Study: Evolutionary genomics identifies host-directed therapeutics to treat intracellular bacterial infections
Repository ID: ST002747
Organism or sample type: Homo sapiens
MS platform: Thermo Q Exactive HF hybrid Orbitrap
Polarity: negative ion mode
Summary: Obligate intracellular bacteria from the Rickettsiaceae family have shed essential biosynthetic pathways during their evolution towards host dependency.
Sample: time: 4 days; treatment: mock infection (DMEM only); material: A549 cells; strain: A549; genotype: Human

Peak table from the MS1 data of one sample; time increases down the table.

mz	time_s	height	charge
239.0209	167	1.1e5	-
159.9391	167	9.9e4	-
160.0470	167	2.1e5	-
249.0573	167	1.5e5	-
183.0897	168	3.1e5	-
358.1492	168	2.5e5	-
91.0065	168	9.7e4	-
117.0000	169	1.1e5	-
207.0459	169	1.0e5	-
188.0419	169	1.0e5	-
139.9974	169	2.4e5	-
246.0780	169	1.2e5	-
157.0506	169	1.3e5	-
184.0788	170	1.1e5	-
127.0012	170	2.1e5	-
183.0947	170	1.4e5	-
217.0652	170	1.2e5	-
183.1265	171	7.0e5	-
132.0157	171	4.6e5	-
87.0087	171	2.9e5	-
308.9551	171	1.8e5	-
223.0206	171	1.5e5	-
305.0477	171	1.4e5	-
113.9889	171	1.5e5	-
155.0020	171	1.4e5	-
184.0799	171	1.4e5	-
219.0274	172	3.3e5	-
183.0669	172	1.8e5	-
318.9836	172	9.8e4	-
219.0590	172	1.3e6	1
288.1105	172	4.2e5	-
415.1708	172	3.3e5	-
87.0087	172	3.1e5	-
151.0226	172	1.0e6	-
323.0772	173	1.7e5	-
183.0379	174	7.8e5	1
183.1245	174	3.1e5	-
87.0087	174	2.8e5	-
289.1069	174	8.5e5	-
271.0963	174	5.5e5	1
249.0210	174	5.1e5	-
389.1542	174	4.8e5	-
218.0309	174	4.6e5	-
368.1755	174	3.2e5	-
185.0863	174	2.7e5	-
217.0347	174	2.7e5	-
329.0132	174	2.2e5	-
103.0245	174	2.2e5	-
131.0135	174	1.9e5	-
221.0261	174	1.5e5	-
151.0226	175	1.1e6	-
159.0083	175	5.1e5	-
158.0121	175	3.5e5	-
236.0785	175	1.0e5	-
182.0761	175	1.2e6	-
203.0212	175	6.7e5	-
251.0698	175	6.3e5	-
270.1000	175	3.2e5	-
134.0142	175	3.1e5	-
262.0379	175	2.9e5	-
187.0612	175	2.2e5	-
301.9816	175	2.0e5	-
243.0380	175	2.0e5	-
209.0786	175	2.0e5	-
263.0344	175	1.7e5	-
130.0171	175	1.7e5	-
203.0155	175	1.6e5	-
297.0925	175	1.5e5	-
113.0076	175	1.1e5	-
261.0416	176	1.9e5	-
184.0797	176	1.5e5	-
349.0738	176	1.1e5	-
390.1575	176	1.1e5	-
248.0246	177	5.3e5	-
176.0227	177	2.5e5	-
145.0506	177	4.0e5	-
226.0929	177	3.3e5	-
203.0925	177	2.7e5	-
116.9208	177	1.7e5	-
202.0192	177	1.3e5	-
241.0410	177	5.0e5	-
183.0747	177	3.0e5	-
283.0079	177	1.4e5	-
296.0963	177	1.4e5	-
183.1263	178	5.0e5	1
228.0926	178	1.3e5	-
358.1129	179	4.2e5	1
88.0088	179	2.0e5	-
151.0226	179	1.1e6	-
150.0263	179	5.4e5	-
87.0088	179	3.3e5	-
61.0101	179	1.8e5	-
279.0513	179	1.0e5	-
133.0121	180	9.0e5	-
89.0052	180	8.9e5	-
134.0142	180	3.2e5	-
280.0475	181	2.0e5	-
380.0947	181	1.5e5	-
301.8928	181	1.1e5	-
191.0577	182	1.1e5	-
151.0227	182	9.2e5	-
200.0194	182	2.0e5	-
112.9635	182	1.1e5	-
336.8617	183	5.4e5	-
128.0353	183	2.6e5	-
247.0284	183	2.0e5	-
220.0295	183	1.7e5	-
89.0245	184	7.7e5	-
177.0190	184	3.1e5	-
130.0332	184	2.3e5	-
299.8959	184	1.6e5	-
246.0254	184	1.5e5	-
334.8648	184	5.6e5	-
338.8585	185	2.0e5	-
406.1114	186	1.1e5	-
242.0105	186	2.9e5	-
138.9875	186	1.1e5	-
144.0665	186	1.1e5	-
104.0209	187	1.1e6	-
89.0245	187	8.2e5	-
115.0400	187	4.4e5	-
140.9861	187	1.7e5	-
231.9816	187	2.3e5	-
102.9568	187	1.6e5	-
209.9997	187	1.1e5	-
91.0201	188	2.2e5	-
133.0121	188	5.4e5	-
117.0193	189	3.9e5	-
104.0209	189	8.9e5	-
152.0023	192	2.1e5	-
289.0396	192	1.4e5	-
136.9914	193	1.1e5	-
205.8397	193	1.5e5	-
129.0192	193	1.1e5	-
92.9280	194	2.1e5	-
180.8996	194	1.4e5	-
124.9818	194	1.3e5	-
94.9251	196	1.4e5	-
144.9234	198	1.0e6	-
134.0142	198	1.8e5	-
140.9861	198	1.8e5	-
188.0928	198	3.6e5	-
128.9595	198	1.2e5	-
299.8292	198	1.1e5	-
303.0810	199	1.8e5	-
278.0591	199	1.5e5	-
288.1067	199	1.1e5	-
100.9336	199	1.1e6	-
281.0991	199	7.6e5	-
244.0998	199	7.2e5	1
276.0620	199	5.0e5	-
286.0909	199	3.4e5	-
378.9452	199	3.2e5	-
332.0964	199	3.1e5	-
380.9421	199	3.0e5	-
459.1965	199	2.0e5	1
243.1034	199	1.9e5	-
393.1341	199	1.8e5	1
318.0285	199	1.7e5	-
345.9732	199	1.6e5	-
322.0771	199	1.2e5	-
342.9683	199	1.1e5	-
256.0772	200	5.4e5	1
343.9761	201	2.1e5	1
437.2143	201	8.8e5	1
255.0835	201	1.6e5	-
445.2000	201	1.0e5	-
146.0821	201	1.8e5	-
450.1554	201	1.3e5	-
88.0404	201	1.0e5	-
116.0352	202	3.2e5	-
218.0418	203	1.6e5	-
171.9469	203	4.1e5	-
89.0083	203	3.9e5	-
89.0393	203	3.4e5	-
202.0382	204	4.1e5	-
133.0313	204	7.6e5	-
203.0347	204	6.8e5	1
159.0276	204	2.5e5	-
132.0349	204	2.1e5	-
177.0381	204	2.1e5	-
330.1172	204	1.7e5	-
158.0313	204	1.4e5	-
195.0487	204	1.0e5	-
316.1208	205	1.1e6	1
315.1248	205	3.5e5	-
143.0349	205	1.4e5	-
308.1352	205	3.3e5	-
237.0051	205	1.9e5	-
173.0454	206	3.5e5	-
286.0368	206	1.3e5	-
275.0558	206	2.0e5	-
241.9736	206	1.8e5	-
90.9883	207	2.0e5	-
160.0299	207	5.8e5	-
127.0011	207	2.8e5	-
245.0601	207	2.5e5	-
230.0525	207	1.6e5	-
274.0595	207	1.6e5	-
191.0135	207	1.5e5	-
